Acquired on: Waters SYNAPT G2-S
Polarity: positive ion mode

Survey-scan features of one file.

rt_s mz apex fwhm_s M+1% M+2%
72 721.5041 4.2e5 14 45 10
72 663.4512 3.3e5 14 41 9
72 701.4071 1.3e5 14 41 15
72 685.4330 3.5e4 17 - -
76 430.2425 2.0e5 17 - -
76 267.2102 1.3e4 17 - -
81 567.3271 4.9e4 22 - -
81 547.3582 4.6e4 17 - -
81 523.3011 3.5e4 22 - -
81 591.3845 3.3e4 22 - -
81 503.3324 3.2e4 22 - -
81 303.2311 2.3e4 14 - -
81 285.2207 1.9e4 17 - -
81 533.3432 1.9e4 26 - -
81 489.3174 1.6e4 26 - -
85 485.3564 1.1e5 17 - -
85 723.4636 1.1e5 21 - -
85 849.5044 9.9e4 17 - -
85 753.4736 8.8e4 21 - -
85 385.2727 7.5e4 14 - -
85 665.4211 7.3e4 21 - -
85 679.4372 7.3e4 21 - -
85 699.4058 7.0e4 21 - -
85 635.4106 3.7e4 21 - -
85 577.3688 1.4e4 26 - -
90 165.0481 6.0e4 16 - -
90 681.4125 1.5e4 12 - -
93 725.5180 1.7e5 17 - -
93 769.5442 6.1e4 17 - -
93 769.4650 3.9e4 12 - -
93 282.2790 3.2e4 21 - -
97 332.3307 2.0e5 16 22 -
97 304.2994 9.0e4 16 21 -
97 842.5020 9.0e4 30 - -
102 284.3311 1.3e4 13 - -
106 805.5553 7.3e5 18 - -
106 844.5231 6.7e5 23 - -
106 784.5778 5.8e5 13 - -
106 778.5376 5.8e4 18 - -
106 792.5554 4.7e4 25 47 -
106 836.6065 4.6e4 30 - -
106 818.5672 4.6e4 30 - -
106 822.5306 3.3e4 35 - -
111 496.3387 6.1e6 14 - -
111 524.3693 2.8e6 23 - -
111 758.5667 7.4e5 21 42 20
111 184.0735 7.0e5 18 5 -
111 756.5512 1.8e5 21 43 -
111 547.3554 9.6e4 18 - -
111 504.3421 9.0e4 26 - -
111 550.3274 5.1e4 14 - -
111 623.5012 5.0e4 26 - -
111 732.5503 4.9e4 26 - -
111 541.2590 4.4e4 26 - -
111 849.4443 4.3e4 26 - -
111 124.9999 2.8e4 18 - -
111 385.2727 2.7e4 23 - -
111 599.5007 2.7e4 23 - -
111 766.5329 1.7e4 14 - -
111 784.4896 1.6e4 18 - -
111 754.5344 1.4e4 26 - -
111 790.5305 1.3e4 14 - -
111 828.5119 1.2e4 26 - -
111 601.5152 1.0e4 23 - -
115 534.2937 1.8e5 12 24 10
115 518.3207 7.3e4 21 - -
115 558.2936 6.2e4 12 26 -
115 562.3244 5.2e4 12 26 -
115 560.3083 4.4e4 12 28 -
115 606.2933 3.2e4 12 30 -
115 582.2935 3.0e4 12 30 27
115 454.2913 2.6e4 12 - -
115 540.2480 1.1e4 25 - -
115 590.3193 1.1e4 12 - -
120 480.2762 1.7e6 12 26 7
120 462.2661 9.6e5 12 26 -
120 337.2519 1.4e5 12 - -
120 497.3025 8.7e4 12 - -
120 499.2902 7.8e4 12 - -
120 555.2552 6.8e4 12 - -
120 355.2623 6.4e4 16 - -
120 319.2414 4.2e4 12 - -
120 450.2659 3.9e4 16 25 20
120 515.3126 3.6e4 12 - -
120 126.0221 2.8e4 16 - -
124 496.2709 2.1e5 17 25 -
124 478.2605 8.1e4 21 28 -
124 552.2366 5.2e4 17 28 -
124 460.2500 5.0e4 17 28 -
124 335.2365 2.5e4 17 23 -
124 536.2622 2.0e4 17 29 -
124 590.1924 1.8e4 17 25 -
124 574.2187 1.2e4 17 29 -
124 353.2468 1.2e4 30 31 -
127 688.3432 1.4e4 26 25 -
132 123.0556 4.0e5 38 6 -
132 644.3739 1.0e4 30 33 -
136 585.2855 2.5e4 26 29 -
136 629.3118 2.2e4 26 29 -
136 409.1820 1.5e4 51 19 -
136 153.0659 1.4e4 30 - -
141 250.0934 1.2e5 42 - -
141 136.0618 8.0e4 42 6 -
141 717.3638 2.5e4 21 30 17
141 673.3379 2.3e4 25 29 -
141 136.0394 1.5e4 30 9 -
141 696.4340 1.1e4 21 - -
141 652.4081 1.0e4 25 - -
145 844.5224 5.3e4 38 46 -
145 820.5220 3.3e4 38 - -
145 805.4168 2.3e4 17 38 16
145 761.3899 2.0e4 21 36 17
145 664.3428 1.8e4 30 35 14
145 849.4430 1.6e4 21 - -
145 822.5359 1.5e4 42 44 -
145 784.4872 1.1e4 21 40 -
145 298.0964 9.8e3 55 16 -
150 796.5225 3.5e4 42 48 31
150 285.0976 1.6e4 38 - -
150 642.3586 1.0e4 30 32 -
150 794.5067 1.0e4 46 48 -
157 167.0927 2.9e4 30 14 18
162 448.3407 1.5e4 33 30 -
166 462.2660 2.5e6 22 27 8
166 554.2526 6.4e5 22 26 13
166 337.2519 2.5e5 22 23 3
166 538.2781 1.1e5 26 27 9
166 319.2414 7.3e4 22 26 4
166 536.2424 4.3e4 22 25 -
166 574.3499 4.1e4 17 30 -
166 209.1324 3.5e4 22 16 -
166 520.2682 2.5e4 26 31 -
166 429.2388 2.0e4 22 - -
166 227.1428 1.8e4 22 18 -
166 632.4026 1.5e4 17 39 -
166 578.2332 1.3e4 60 26 -
166 413.2647 1.2e4 22 27 -
166 126.0220 1.2e4 22 - -
166 518.2321 1.2e4 22 30 -
171 592.2084 1.6e5 60 27 21
174 616.3431 1.6e4 25 33 -
179 844.5221 4.6e4 21 51 39
179 822.5334 1.5e4 21 - -
183 820.5222 3.0e4 21 47 -
183 797.5253 1.3e4 25 - -
183 818.5067 1.2e4 21 - -
187 137.0460 1.3e4 30 - -
195 480.2762 5.3e5 59 26 7
195 498.2864 7.3e4 38 28 10
195 550.3270 1.1e4 35 28 -
204 522.3528 4.2e5 33 24 -
204 568.3374 3.1e5 30 28 9
204 184.0732 1.1e5 47 5 1
204 543.3243 1.8e4 38 - -
204 510.3531 1.7e4 38 28 -
204 504.3421 1.1e4 38 29 -
209 496.3381 2.0e6 33 25 4
209 520.3376 6.4e5 35 26 -
209 524.3686 5.3e5 30 25 4
209 544.3373 3.5e5 35 26 -
209 546.3511 9.9e4 30 25 -
209 136.0618 6.7e4 26 6 -
209 478.3272 4.9e4 38 27 6
209 104.1070 4.2e4 68 5 -
209 497.3024 1.9e4 38 - -
209 502.3274 1.5e4 51 34 -
209 506.3578 1.2e4 38 31 -
213 494.3222 6.4e4 35 26 -
213 496.2705 4.5e4 30 - -
225 502.2906 4.4e4 42 28 -
230 526.2904 2.7e4 33 29 11
230 482.3219 1.9e4 42 27 -
234 480.3072 1.9e4 43 25 -
239 268.1037 2.4e4 26 11 -
239 540.2462 1.5e4 38 32 12
242 558.2936 1.9e5 26 26 -
242 560.3079 1.3e5 26 25 -
242 606.2934 1.0e5 26 29 16
242 542.3204 6.7e4 26 - -
242 454.2912 2.4e4 33 22 -
242 532.2778 1.8e4 30 32 -
242 313.2732 1.3e4 42 - -
242 492.2463 1.2e4 30 26 -
242 436.2806 1.0e4 33 25 -
246 534.2937 5.3e5 26 23 9
246 562.3242 1.4e5 26 25 11
246 518.3201 1.4e5 26 25 -
246 582.2935 8.9e4 26 28 29
246 590.3197 2.5e4 26 31 14
246 566.3198 2.4e4 26 35 -
246 560.2608 1.7e4 46 31 11
246 459.2468 1.6e4 26 - -
246 475.2204 1.3e4 26 25 -
246 516.3023 9.9e3 77 - -
246 580.2782 9.9e3 26 29 -
251 576.2344 1.1e5 38 26 14
251 563.2195 1.4e4 30 32 13
255 302.1956 1.6e4 21 18 -
263 209.1324 2.1e4 30 18 -
263 465.2677 1.6e4 33 22 -
272 137.0460 2.2e6 26 5 -
272 119.0353 5.3e4 26 6 -
272 652.3349 4.5e4 25 35 11
272 110.0350 4.5e4 26 5 -
293 332.3306 6.1e4 258 - -
293 304.2994 3.4e4 258 - -
298 240.2321 1.6e4 85 17 -
302 240.1019 3.4e5 21 13 1
302 160.0758 4.4e4 17 - -
302 632.4022 1.3e4 26 40 -
305 570.2805 6.6e4 26 30 11
305 166.0723 2.2e4 26 - -
305 552.2708 1.5e4 21 27 -
305 385.2726 9.9e3 29 25 -
310 526.3112 1.8e4 21 26 -
310 260.1852 1.4e4 29 20 -
314 377.1447 1.2e5 21 19 3
314 546.2804 3.5e4 22 29 15
314 415.1001 3.4e4 21 19 7
314 353.2467 3.4e4 17 26 -
314 371.2568 1.5e4 17 17 -
314 445.2344 1.4e4 22 - -
314 832.2380 1.2e4 186 - -
314 833.2386 1.0e4 92 - -
314 126.0664 1.0e4 14 - -
314 399.1263 1.0e4 21 - -
319 246.1810 4.6e4 47 11 -
322 534.2937 3.9e4 17 27 12
322 758.2189 1.6e4 195 72 -
322 558.2934 1.3e4 21 35 -
322 562.3242 9.9e3 25 - -
327 447.2491 2.9e4 26 25 11
327 316.2113 1.4e4 38 22 -
327 664.3433 1.3e4 26 38 17
331 603.2909 2.7e5 17 29 12
331 341.3046 2.0e5 21 20 3
331 583.3223 1.3e5 17 28 6
331 565.3117 1.1e5 17 27 6
331 659.2567 7.8e4 17 30 29
331 361.2730 7.6e4 17 24 -
331 639.2879 5.8e4 17 31 15
331 621.3011 4.6e4 17 31 -
331 643.2833 3.9e4 17 29 22
331 623.3142 3.5e4 21 27 -
331 585.2802 2.6e4 17 35 22
331 269.2262 2.6e4 17 23 -
331 287.2366 1.3e4 17 - -
331 363.2874 1.2e4 17 24 -
331 697.2118 1.2e4 17 - -
335 339.2888 4.0e4 16 23 -
335 581.3066 2.5e4 21 34 -
335 563.2961 2.0e4 21 33 -
335 637.2724 1.3e4 29 - -
343 138.0545 1.3e4 17 - -
348 313.2732 5.0e4 17 22 -
348 555.2904 2.5e4 13 29 -
348 537.2802 2.4e4 13 34 -
348 333.3340 1.5e4 258 - -
352 246.1705 7.7e4 29 14 2
352 207.1127 5.8e4 21 14 -
352 611.2569 1.7e4 13 28 -
352 120.0808 1.2e4 26 - -
352 595.2834 1.0e4 13 - -
357 355.2625 4.0e5 21 23 3
357 373.2727 7.2e4 24 27 3
357 304.2112 2.9e4 24 16 -
357 431.2753 1.6e4 24 - -
369 290.1591 1.5e4 24 17 -
369 164.0568 9.8e3 17 - -
373 570.2804 1.1e5 17 28 10
373 173.1287 3.2e4 21 10 -
373 608.2352 2.8e4 17 28 17
373 361.2729 2.5e4 26 28 -
373 552.2701 2.0e4 17 36 12
373 592.2620 1.7e4 17 - -
373 664.2679 1.6e4 17 37 17
373 385.2727 1.5e4 21 29 -
373 645.3307 1.1e4 21 31 -
378 546.2803 1.9e4 22 31 21
378 659.2564 1.9e4 26 34 -
381 137.0460 3.0e6 21 5 -
381 307.0436 1.8e6 21 10 7
381 291.0697 4.1e5 21 10 1
381 559.1487 2.1e5 21 22 4
381 159.0278 1.3e5 21 5 -
381 175.0016 8.6e4 21 5 7
381 603.2905 7.7e4 17 28 15
381 119.0353 7.3e4 21 6 -
381 341.3042 6.4e4 26 22 3
381 110.0350 6.3e4 21 4 -
381 583.3215 5.3e4 17 29 6
381 565.3113 4.0e4 17 27 6
381 246.1808 3.2e4 33 13 -
381 621.3010 1.9e4 17 30 -
381 643.2834 1.7e4 21 28 26
381 639.2874 1.6e4 26 34 -
381 339.2886 1.6e4 26 23 -
381 581.3064 1.4e4 17 25 -
381 623.3140 1.3e4 21 24 -
381 563.2958 1.1e4 17 28 -
381 269.0875 1.1e4 12 - -
386 313.2731 2.4e4 16 - -
386 537.2799 1.5e4 16 - -
386 555.2907 1.5e4 16 31 -
386 412.2833 1.1e4 34 28 -
390 305.1603 4.3e4 17 - -
390 329.0252 1.4e4 46 12 9
390 344.9991 1.1e4 55 14 18
393 232.1544 8.8e4 16 10 -
398 120.0809 5.1e5 17 8 -
398 103.0543 6.5e4 14 10 -
398 150.0775 2.5e4 14 - -
398 282.1192 1.8e4 14 19 -
398 166.0862 1.5e4 14 - -
402 462.2656 1.3e5 17 27 -
402 382.1785 4.6e4 29 21 8
402 338.1890 2.8e4 26 22 5
402 480.2763 2.5e4 17 31 -
402 536.2407 1.5e4 22 28 -
402 595.3463 1.4e4 17 39 -
402 558.2242 1.3e4 17 27 -
402 337.2522 1.3e4 21 29 -
402 554.2524 1.1e4 17 33 19
402 520.2678 9.8e3 17 - -
407 104.1071 1.3e4 17 - -
410 158.1179 1.5e6 21 7 1
410 188.0708 2.6e5 17 10 -
410 146.0603 1.6e5 17 - -
410 420.1340 6.8e4 21 19 12
410 118.0653 5.4e4 26 12 -
410 144.0809 4.8e4 17 - -
410 170.0602 2.1e4 17 - -
410 159.0919 1.8e4 17 - -
410 404.1601 1.0e4 34 21 -
415 196.0733 6.7e4 24 8 8
415 337.2091 3.6e4 16 - -
415 180.0998 2.7e4 24 8 -
423 230.0699 1.6e4 12 - -
428 244.0791 2.4e5 17 - -
428 276.1801 1.0e5 17 - -
428 246.1812 4.5e4 17 13 -
428 301.2158 3.1e4 21 21 -
428 138.0548 2.8e4 14 8 -
428 260.0529 2.3e4 17 - -
428 593.3306 1.7e4 21 39 -
428 534.2938 1.6e4 17 12 7
428 514.3322 1.1e4 12 - -
428 496.3376 1.1e4 50 26 -
431 182.0578 4.1e5 12 7 6
431 309.1781 2.5e5 12 - -
431 153.0410 1.0e5 14 - -
431 228.9524 3.3e4 17 - -
431 136.0144 3.1e4 14 - -
431 355.2623 2.1e4 24 - -
436 144.1022 1.3e6 12 6 -
436 166.0841 1.9e5 12 - -
436 283.1625 8.1e4 13 - -
440 152.0568 8.2e4 12 - -
440 322.0541 3.3e4 16 11 -
440 218.1385 2.8e4 20 12 -
440 306.0804 1.3e4 12 - -
440 135.0303 1.2e4 12 - -
445 118.0864 9.0e5 16 5 -
445 156.0422 3.5e5 16 5 6
445 140.0683 2.2e5 20 5 1
445 257.1471 1.8e5 20 10 -
445 112.0525 2.8e4 20 - -
445 273.1209 1.2e4 16 - -
445 216.0543 1.1e4 12 - -
445 132.1020 1.0e4 16 - -
457 167.0485 5.0e4 13 5 -
460 104.1072 2.3e5 17 6 -
468 141.0481 1.2e4 16 8 -
473 126.0220 1.3e5 20 3 5
473 200.1215 2.1e4 16 15 5
477 773.0738 1.6e5 17 18 28
477 414.0006 3.4e4 17 9 20
477 108.0114 2.2e4 20 - -
477 288.9857 2.0e4 20 - -
477 789.0456 1.6e4 17 - -
477 539.0188 1.5e4 17 - -
477 163.9775 1.3e4 17 - -
477 398.0293 1.3e4 17 - -
480 137.0710 1.4e5 12 - -
485 120.1020 1.3e5 17 5 -
485 262.1644 1.2e5 13 11 -
485 102.0915 5.5e4 17 - -
489 138.0550 1.5e5 21 7 -
489 144.0478 8.4e4 17 17 -
489 122.0713 7.7e4 17 5 -
489 265.1112 2.3e4 17 16 -
489 201.9335 1.5e4 29 - -
494 204.1228 1.1e5 14 9 -
494 136.0758 8.1e4 17 10 -
497 119.0492 6.4e4 17 9 -
497 123.0442 4.2e4 17 - -
497 147.0442 3.7e4 17 - -
497 165.0546 2.8e4 17 12 -
497 430.1556 2.5e4 12 - -
497 160.0965 1.5e4 17 - -
